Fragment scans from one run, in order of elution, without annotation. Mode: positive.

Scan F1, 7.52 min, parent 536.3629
133.0872  111
309.2778  999
310.2802  394
524.8738  421
525.3773  155
525.8746  272
527.3483  242
533.3830  444
533.8829  529
536.3633  529

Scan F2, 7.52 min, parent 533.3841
133.0848  93
309.2771  999
310.2817  349
524.8735  443
525.3712  404
525.8754  157
527.3491  187
527.8539  148
531.3659  161
533.3857  860

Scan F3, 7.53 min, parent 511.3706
109.1027  129
121.1028  123
149.1306  115
309.2780  999
310.2833  140
502.8575  409
503.3610  135
505.3328  298
505.8366  115
511.3712  707

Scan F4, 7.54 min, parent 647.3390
239.0801  79
307.1449  86
309.1209  70
337.1036  850
347.2603  81
365.1383  113
420.8770  86
527.3893  183
528.3964  95
647.3400  999

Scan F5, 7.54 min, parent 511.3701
265.2485  136
309.2778  962
310.2795  199
502.8569  830
503.3571  602
505.3359  615
505.8420  179
506.3352  238
509.3416  175
511.3673  999

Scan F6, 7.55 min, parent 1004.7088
173.0950  64
193.1634  72
307.2703  66
309.2766  687
310.2747  158
311.2797  97
335.2984  97
353.2191  64
477.2407  64
1004.7100  999

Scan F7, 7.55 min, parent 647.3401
149.0626  119
183.1009  87
337.1033  764
338.1093  161
365.1353  82
366.1368  82
527.3908  297
528.3926  225
543.3929  77
647.3381  999

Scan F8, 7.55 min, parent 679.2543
337.1035  476
338.1047  107
339.1075  36
365.1342  999
366.1389  200
367.1428  54

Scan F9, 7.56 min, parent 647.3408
149.0557  91
287.1706  61
293.2159  56
337.1034  999
366.1341  82
390.8111  56
527.3897  100
528.3958  156
568.4653  59
647.3376  631

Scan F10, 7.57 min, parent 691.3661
124.0820  65
177.1068  105
300.2226  65
571.4112  382
572.4219  103
573.4299  74
590.4311  67
681.4930  83
689.4804  92
691.3658  999

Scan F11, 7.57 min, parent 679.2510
337.1031  765
338.1051  113
339.1087  35
365.1351  999
366.1376  208
367.1459  63
677.4622  32

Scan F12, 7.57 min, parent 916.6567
309.2772  915
310.2807  204
311.2805  36
411.9451  40
451.9542  38
545.9424  48
677.9749  57
789.9882  78
899.6238  90
916.6544  999

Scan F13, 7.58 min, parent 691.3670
142.9384  87
337.1117  56
571.4189  185
572.4181  106
587.4318  63
611.4786  56
687.5334  56
688.5427  56
689.4890  56
691.3656  999

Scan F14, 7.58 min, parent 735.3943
177.0196  73
181.0872  70
337.1015  84
366.1382  109
615.4419  304
616.4468  251
634.4398  120
732.4696  78
733.4373  117
735.3946  999

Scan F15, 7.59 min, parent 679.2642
122.0816  35
337.1046  561
338.1071  165
365.1359  999
366.1395  280
367.1453  45

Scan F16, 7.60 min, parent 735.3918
142.9372  143
195.0597  96
249.1522  96
297.2642  96
435.2994  114
615.4456  674
616.4455  225
635.4534  121
656.5067  96
735.3920  999

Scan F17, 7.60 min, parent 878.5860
221.1343  96
309.2800  238
310.2791  199
365.1422  100
703.4119  92
795.1724  96
874.6421  252
875.5501  100
875.6319  249
878.5900  999

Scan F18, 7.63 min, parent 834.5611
117.1008  112
227.1625  100
293.2704  93
309.2796  139
336.2456  108
551.3014  116
551.3607  108
830.6227  154
832.4831  116
834.5614  999

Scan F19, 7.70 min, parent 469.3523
133.0847  254
157.0831  137
211.2459  132
221.2179  137
239.1472  456
255.2624  122
289.2464  127
449.3808  999
450.3874  350
469.3491  340

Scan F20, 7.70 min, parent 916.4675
177.0926  820
247.9319  579
321.9230  389
341.9385  368
377.1911  389
453.9511  431
677.9795  810
789.9912  999
913.5703  379
916.4741  473

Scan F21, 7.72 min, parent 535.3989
102.0647  122
153.1240  106
337.1017  134
377.2224  122
493.3224  138
526.8893  386
527.3882  187
528.4031  126
533.3153  110
535.4000  999

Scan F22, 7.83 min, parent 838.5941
298.7467  109
337.1030  206
365.1325  181
523.3574  848
524.3622  504
525.3500  126
526.3806  126
834.6439  134
835.6482  122
838.5984  999

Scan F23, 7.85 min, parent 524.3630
95.0764  153
105.0651  153
121.1016  178
246.1423  159
339.2935  159
345.8243  165
384.2285  153
487.3837  172
509.3824  191
524.3608  999

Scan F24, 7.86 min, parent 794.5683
229.2469  113
365.1329  121
436.3071  113
449.3301  128
449.7562  128
455.8949  109
591.4075  140
790.6170  140
791.6146  121
794.5686  999

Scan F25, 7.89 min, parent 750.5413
111.1146  84
214.1490  88
231.1884  130
298.7537  88
309.2741  102
493.2254  109
736.4947  112
746.5963  144
747.5096  88
750.5441  999

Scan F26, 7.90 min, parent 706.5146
163.0749  47
337.1042  30
365.1354  999
366.1383  209
367.1407  44
703.5671  41
706.5175  263

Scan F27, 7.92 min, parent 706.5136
163.0757  35
365.1357  999
366.1378  131
367.1375  37
377.2340  31
706.5148  84

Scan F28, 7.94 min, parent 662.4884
105.0671  101
147.1149  89
317.1800  93
366.1379  89
388.2331  89
658.5357  120
659.3925  97
659.4456  89
659.5374  155
662.4864  999

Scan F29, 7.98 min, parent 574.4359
115.0851  62
164.1477  64
248.2334  62
250.1132  67
337.1033  86
365.1341  150
531.4969  67
552.2620  75
571.4829  97
574.4348  999

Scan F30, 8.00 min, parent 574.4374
144.0899  150
189.1174  144
205.1109  157
250.2485  157
263.1094  170
337.1010  614
365.1330  457
449.3092  150
471.3392  157
574.4321  999

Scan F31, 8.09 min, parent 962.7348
173.1579  177
232.2063  120
249.1804  100
365.1297  120
368.2602  100
533.8466  112
573.3109  100
798.4722  108
960.6658  127
962.7346  999

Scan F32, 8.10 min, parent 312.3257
105.0316  66
107.0779  34
127.1100  34
128.0802  38
149.0589  402
156.9835  41
177.1254  43
225.1116  36
261.2166  39
312.3250  999

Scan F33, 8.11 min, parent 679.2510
337.1026  520
338.1076  112
365.1346  999
366.1358  202
367.1416  97
677.4268  57
677.4752  47

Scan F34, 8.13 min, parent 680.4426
337.1052  540
338.1079  157
339.1083  35
365.1352  999
366.1372  310
367.1432  70
604.4443  33
677.4229  40
680.4409  159

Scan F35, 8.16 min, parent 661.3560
239.0830  137
269.1724  102
313.2715  108
467.3711  187
541.4082  242
543.4255  108
607.4937  96
616.4484  126
659.5089  105
661.3549  999

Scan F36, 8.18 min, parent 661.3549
142.9370  67
309.2800  50
313.2727  47
365.1355  81
467.3657  81
507.4086  84
541.4047  146
589.4916  42
659.4125  51
661.3560  999

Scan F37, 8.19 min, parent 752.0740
117.0909  157
173.1549  126
231.1945  150
435.3232  130
749.4103  754
749.4785  457
749.5356  181
750.4091  157
750.4694  205
752.0702  999

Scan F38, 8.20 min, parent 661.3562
227.1264  56
295.2244  56
313.2702  98
467.3691  88
468.3725  89
541.4093  98
542.4086  76
650.9694  59
659.4907  74
661.3570  999

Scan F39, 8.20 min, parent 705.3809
142.9454  31
163.0738  44
239.0838  31
343.1480  31
365.1330  999
366.1370  228
585.4308  148
586.4312  50
605.4441  46
705.3807  517

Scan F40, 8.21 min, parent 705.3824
163.0732  60
283.1026  31
365.1344  999
366.1376  209
585.4299  129
586.4371  47
705.3802  661

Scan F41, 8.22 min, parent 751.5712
115.1122  53
117.0901  90
155.1059  41
173.1533  56
175.1369  40
743.5613  59
749.4086  999
749.4693  165
749.5934  56
751.5743  440

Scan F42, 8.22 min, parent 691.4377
209.0813  102
227.1306  133
365.1378  105
381.1138  133
397.2144  112
483.3627  116
653.4611  116
689.4282  105
689.4923  186
691.4390  999

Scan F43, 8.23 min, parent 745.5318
173.1524  110
309.2746  110
647.4700  999
648.4702  414
727.4274  170
728.4206  102
743.0573  211
743.5013  93
743.5565  118
745.5217  138

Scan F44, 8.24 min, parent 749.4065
173.1498  79
272.1914  107
289.2416  72
365.1312  99
629.4597  215
630.4599  122
648.4736  140
743.0549  72
747.4612  90
749.4096  999

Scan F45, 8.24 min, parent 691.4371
227.1258  999
228.1282  233
397.2218  888
415.2321  721
416.2350  300
483.3676  777
484.3728  461
653.4587  710
654.4591  416
691.4412  799

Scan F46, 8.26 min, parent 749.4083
173.1537  75
239.0830  65
243.1755  66
289.2388  88
365.1339  60
629.4566  424
630.4691  94
649.4696  72
747.4664  113
749.4078  999

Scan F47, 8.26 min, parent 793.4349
122.0826  71
249.2209  54
673.4818  162
674.4901  95
691.5002  52
692.5022  172
693.5031  132
705.3805  63
713.5450  43
793.4321  999

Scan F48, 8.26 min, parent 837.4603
202.1715  81
214.1517  84
717.5128  405
718.5220  180
736.5196  288
737.5268  213
757.5453  90
830.6655  81
835.5375  90
837.4574  999

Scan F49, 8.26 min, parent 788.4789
309.2726  111
365.1314  122
597.4271  101
673.4775  192
691.4971  999
692.4984  543
693.4966  101
705.3830  98
707.4719  88
785.5355  111

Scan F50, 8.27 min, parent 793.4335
99.0484  73
239.0788  73
283.1176  76
309.2726  71
337.1121  67
365.1320  78
673.4824  372
674.4910  223
692.4948  168
793.4373  999

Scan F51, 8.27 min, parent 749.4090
115.1101  135
117.0894  131
173.1515  206
174.1601  119
327.7611  128
366.1362  143
629.4601  334
630.4570  111
743.5431  114
749.4071  999

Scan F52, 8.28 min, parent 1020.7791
109.0993  92
214.1401  96
231.1881  96
320.0118  103
345.1257  92
387.2114  92
430.8835  88
577.3878  115
824.5916  88
1020.7728  999

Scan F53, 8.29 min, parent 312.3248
105.0325  148
119.0820  80
149.0573  117
149.0820  66
151.1143  60
252.1897  66
279.1585  88
295.2452  63
303.0715  60
312.3249  999

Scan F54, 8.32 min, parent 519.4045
173.1554  319
231.1961  431
313.2767  388
337.0985  456
510.8894  990
511.3874  655
511.8969  310
513.3608  766
513.8679  353
519.4019  999

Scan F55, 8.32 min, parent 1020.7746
156.9411  79
158.0639  70
173.1497  73
177.0539  88
191.0663  67
301.1673  67
367.0364  73
782.4855  82
1019.1958  70
1020.7703  999

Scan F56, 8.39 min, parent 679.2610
283.2569  31
313.2763  31
337.1037  502
338.1064  128
339.1096  45
365.1351  999
366.1354  324

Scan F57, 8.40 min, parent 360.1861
105.0329  253
106.0370  43
163.0744  999
164.0776  128

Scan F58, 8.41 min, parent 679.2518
337.1026  569
338.1043  108
339.1111  38
365.1339  999
366.1363  185
367.1448  50
677.4644  30

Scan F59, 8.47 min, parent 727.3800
109.1034  159
293.2124  141
333.1610  92
337.1019  999
338.1082  251
365.1418  141
384.1151  92
433.2514  95
725.5014  138
725.6038  92

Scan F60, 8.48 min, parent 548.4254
173.1509  222
295.2232  158
301.7125  123
539.9089  419
540.4159  422
540.9121  186
542.3866  165
542.8935  200
543.3865  151
548.4239  999

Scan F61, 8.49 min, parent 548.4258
116.1175  125
173.1502  282
231.1943  132
337.1027  188
539.9106  531
540.4169  355
540.9140  273
542.3889  249
542.8859  150
548.4254  999

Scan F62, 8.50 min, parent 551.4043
173.1524  443
269.7215  308
272.1959  217
539.9147  508
540.4094  525
542.3932  304
542.8923  282
548.4251  690
548.9257  508
551.4097  999

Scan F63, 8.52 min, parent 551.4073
539.9093  640
540.4131  567
540.9159  302
541.4167  380
542.3845  901
543.4008  292
548.4252  593
548.9282  666
549.4255  474
551.4048  999

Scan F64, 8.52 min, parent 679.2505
283.2661  32
337.1042  488
338.1083  131
365.1350  999
366.1373  276
367.1382  47

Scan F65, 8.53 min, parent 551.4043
173.1519  313
539.9089  459
540.4130  987
540.9125  273
542.3878  557
542.8776  470
548.4215  372
548.9250  836
549.4299  505
551.4002  999

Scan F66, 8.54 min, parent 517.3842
136.9845  78
140.0803  78
177.0906  134
229.1408  78
261.1427  202
263.1868  78
337.0953  114
377.1928  91
515.3737  375
517.3826  999

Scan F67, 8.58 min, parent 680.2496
337.1035  472
338.1069  117
365.1356  999
366.1369  188
367.1377  38

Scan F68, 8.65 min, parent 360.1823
105.0335  422
106.0360  71
163.0742  999
164.0780  211

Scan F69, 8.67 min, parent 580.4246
173.1527  211
233.1691  158
293.2049  158
568.9317  489
571.4122  527
577.4476  506
577.9420  531
578.4500  357
578.5115  170
580.4233  999

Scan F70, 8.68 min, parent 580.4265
173.1510  181
233.1767  165
568.9338  498
569.4331  218
569.9373  277
571.4061  162
577.4448  788
577.9473  484
578.4475  389
580.4258  999

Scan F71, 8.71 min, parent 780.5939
115.1095  141
173.1564  192
231.1926  176
241.1987  90
269.1778  90
271.7182  99
283.2614  90
365.1342  150
405.3127  102
780.5898  999

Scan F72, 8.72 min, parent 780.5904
115.1079  124
117.0912  142
173.1516  183
231.1897  176
337.1012  121
365.1313  225
777.6030  97
778.5710  169
778.6959  135
780.5931  999

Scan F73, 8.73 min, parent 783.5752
173.1520  97
231.1933  97
233.1709  110
337.0982  107
365.1353  191
429.2720  97
780.5939  459
781.0917  999
781.5967  306
783.5690  373

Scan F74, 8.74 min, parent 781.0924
115.1102  103
117.0926  98
173.1519  186
283.2562  98
365.1302  147
772.0931  194
772.5994  98
778.5847  147
779.5865  169
781.0945  999

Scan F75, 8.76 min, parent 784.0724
173.1497  322
337.1040  174
365.1334  446
367.1396  135
773.5802  142
780.5940  630
781.0986  999
781.5977  942
782.0990  195
784.0655  733

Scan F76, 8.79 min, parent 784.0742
173.1520  240
231.1939  110
233.1728  98
365.1364  157
366.1375  85
780.5925  685
781.0964  634
781.5986  999
782.0979  312
784.0748  553

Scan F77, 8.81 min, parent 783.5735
115.1108  125
173.1515  147
231.1969  128
337.1040  120
365.1344  116
366.1399  109
780.5895  599
781.0948  999
781.5948  647
783.5709  816

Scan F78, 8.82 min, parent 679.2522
337.1035  396
338.1055  109
365.1354  999
366.1382  215
367.1393  37
676.6086  30

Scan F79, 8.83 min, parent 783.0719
115.1096  97
117.0901  88
173.1516  222
175.1277  49
365.1346  90
366.1404  51
772.0845  48
780.5923  649
781.0938  999
783.0721  662

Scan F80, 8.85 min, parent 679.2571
327.0758  35
337.1036  462
338.1061  101
365.1339  999
366.1375  296
367.1378  48
383.1423  42
439.1974  45
663.4513  95
664.4554  73

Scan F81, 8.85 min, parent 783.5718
115.1109  83
173.1522  179
231.1945  166
291.2130  75
365.1346  251
366.1398  90
780.5922  927
781.0956  999
781.5942  532
783.5718  755

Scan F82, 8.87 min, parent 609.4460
267.1534  167
365.1307  169
423.3612  564
424.3700  226
598.4571  347
599.4637  184
606.4667  413
606.9635  711
607.4700  626
609.4471  999

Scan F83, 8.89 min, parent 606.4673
115.1098  76
117.0891  83
173.1529  137
269.7129  108
298.7409  60
365.1326  97
597.9546  295
598.4542  229
600.9448  54
606.4672  999

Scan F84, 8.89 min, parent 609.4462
173.1515  142
175.1335  127
231.1942  127
597.9565  278
598.4531  218
600.4302  172
606.4684  848
606.9686  891
607.4695  428
609.4462  999

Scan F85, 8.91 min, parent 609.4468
173.1516  173
231.1942  131
597.9531  339
598.4568  182
598.9534  180
600.9335  127
606.4672  863
606.9690  999
607.4685  543
609.4472  937

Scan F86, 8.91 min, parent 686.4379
115.0787  145
227.1296  145
273.1347  163
327.0675  197
384.1441  157
491.3725  174
602.3674  157
665.4630  209
666.4611  197
686.4473  999

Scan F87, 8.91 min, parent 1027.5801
209.0763  33
243.0964  33
365.1353  999
366.1393  290
367.1413  40
496.2569  36
663.4574  49
664.4531  46
685.4315  182
686.4368  67

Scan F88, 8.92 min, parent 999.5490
183.1046  31
235.0567  31
259.1962  40
302.2103  31
337.1027  999
338.1068  263
339.1055  42
685.4281  114
686.4417  58
687.4370  42

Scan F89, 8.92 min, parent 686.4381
157.1220  104
185.1414  107
363.2603  104
497.2736  113
498.2747  107
665.4548  123
666.4639  150
683.4977  138
683.9648  89
686.4399  999

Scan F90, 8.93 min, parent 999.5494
337.1040  999
338.1074  247
339.1068  34
660.7569  34
685.4368  206
686.4351  60
996.8578  44
999.5590  33

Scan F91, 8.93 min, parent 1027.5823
243.0982  37
365.1336  999
366.1369  242
367.1438  115
368.1534  32
665.4390  47
685.4357  111
686.4395  82

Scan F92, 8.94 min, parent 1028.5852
243.1070  46
350.8039  35
365.0891  42
365.1342  999
365.1965  38
366.1382  301
367.1443  98
496.2546  31
685.4387  100
687.4508  37

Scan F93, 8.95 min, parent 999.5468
207.0918  31
337.1020  999
338.1076  202
339.1124  32
685.4315  163
686.4380  62
999.5593  33

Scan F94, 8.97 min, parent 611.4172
173.1568  87
267.1574  75
301.2245  87
600.4315  115
600.9313  95
607.9709  93
608.4453  111
608.9440  999
609.4484  409
611.4207  415

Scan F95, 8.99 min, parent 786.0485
173.1532  71
313.2685  64
339.2849  79
365.1323  154
366.1465  59
775.5557  60
783.0715  919
783.5752  999
784.0707  340
786.0540  293

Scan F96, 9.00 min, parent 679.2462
327.0765  87
337.1036  590
338.1068  105
365.1347  999
366.1374  250
383.1385  140
439.2037  131
495.2646  54
663.4521  399
664.4532  174

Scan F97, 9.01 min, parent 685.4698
339.0984  583
366.1360  666
367.1426  571
401.2246  524
496.2711  571
497.2706  404
552.3318  821
553.3289  666
664.4577  999
665.4583  809

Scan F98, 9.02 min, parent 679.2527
327.0750  39
337.1034  422
338.1064  69
339.1044  44
365.1348  999
366.1373  179
383.1387  81
439.2025  84
663.4520  205
664.4544  98

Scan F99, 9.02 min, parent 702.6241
163.0745  141
214.1520  99
267.1431  73
309.2775  211
311.2809  86
343.1560  83
364.1325  70
365.1340  999
420.2390  123
546.4238  73

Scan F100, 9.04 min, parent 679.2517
337.1031  469
338.1072  114
365.1349  999
366.1378  346
367.1385  32
383.1392  31
439.2019  41
663.4509  148
664.4553  57

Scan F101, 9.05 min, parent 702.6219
163.0740  112
233.0797  48
233.1698  60
298.7351  56
307.2599  65
309.2775  105
310.2801  55
343.1443  70
365.1336  999
702.6197  189

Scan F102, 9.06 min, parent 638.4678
115.1084  168
175.1281  198
231.1920  201
337.1047  134
626.9772  207
627.4738  235
635.4893  835
635.9892  999
636.4941  466
638.4639  752

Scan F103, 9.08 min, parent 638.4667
117.0891  116
173.1517  163
337.1089  101
626.9763  259
627.4714  185
629.4539  123
635.4880  777
635.9879  999
636.4905  531
638.4653  937

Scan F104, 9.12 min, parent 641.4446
117.0903  76
337.1094  91
629.4505  84
629.9532  82
630.4545  69
637.9657  784
638.4672  999
638.9673  417
639.4722  187
641.4473  180

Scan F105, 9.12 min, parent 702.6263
105.0339  40
163.0738  128
173.1536  36
307.2643  39
309.2763  157
310.2785  46
365.1353  999
366.1384  43
700.5324  45
702.6199  111

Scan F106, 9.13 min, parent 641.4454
173.1524  116
337.0979  67
365.1343  85
629.4569  71
629.9520  97
637.9659  793
638.4673  999
638.9690  474
639.4697  213
641.4483  276

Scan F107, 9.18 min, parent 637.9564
115.1124  243
117.0880  90
173.1526  261
231.1943  110
325.1930  92
626.9731  221
627.9767  165
635.4855  828
635.9893  647
637.9644  999

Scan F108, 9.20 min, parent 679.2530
283.2625  32
337.1036  518
338.1062  116
339.1071  31
365.1350  999
366.1380  244
367.1406  43

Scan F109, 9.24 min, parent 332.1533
105.0332  371
133.1033  39
135.0809  41
146.0536  44
149.0594  999
150.0636  232
151.0619  41
257.2348  52
271.1647  41
315.1160  41

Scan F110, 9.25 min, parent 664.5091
115.1133  142
233.1714  106
353.0791  114
365.1355  326
366.1442  100
656.0081  276
658.4609  117
662.4894  131
662.5219  114
664.5078  999

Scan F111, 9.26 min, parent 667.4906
173.1525  164
175.1362  127
231.1918  145
365.1322  241
655.9910  167
659.4866  124
664.5099  761
665.0090  854
665.5131  451
667.4916  999

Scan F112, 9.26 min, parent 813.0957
117.0887  95
145.1203  107
231.1923  86
233.1721  133
365.1305  114
809.6138  629
810.1135  999
810.6166  738
811.1172  198
813.0859  419

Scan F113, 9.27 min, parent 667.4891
115.1127  210
173.1503  153
365.1350  95
656.4935  143
656.9896  114
658.9828  141
664.5107  999
665.0094  818
665.5142  329
667.4905  742

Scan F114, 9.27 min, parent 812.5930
117.0899  117
173.1537  226
175.1286  119
233.1699  89
365.1355  205
802.1252  95
809.6169  999
810.1134  788
810.6143  548
812.5938  862

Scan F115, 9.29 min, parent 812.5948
115.1119  59
117.0902  72
173.1521  265
231.1959  75
365.1357  64
809.6131  919
809.6902  81
810.1156  999
810.6193  576
812.5948  860

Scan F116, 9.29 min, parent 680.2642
283.2616  34
337.1031  506
338.1079  110
365.1352  999
366.1389  202
367.1385  48

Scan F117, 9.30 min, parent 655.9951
173.1542  339
283.2607  188
291.2112  198
337.1031  426
338.1058  999
365.1353  184
379.2426  195
380.2493  224
401.2288  451
655.9951  501

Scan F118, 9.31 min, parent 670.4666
115.1124  46
173.1543  93
233.1686  55
301.2196  60
666.9866  999
667.2656  40
667.4891  949
667.9906  404
668.4917  324
670.4730  265

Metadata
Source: Homo sapiens
Mass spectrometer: maXis
Material: skin swab
Study: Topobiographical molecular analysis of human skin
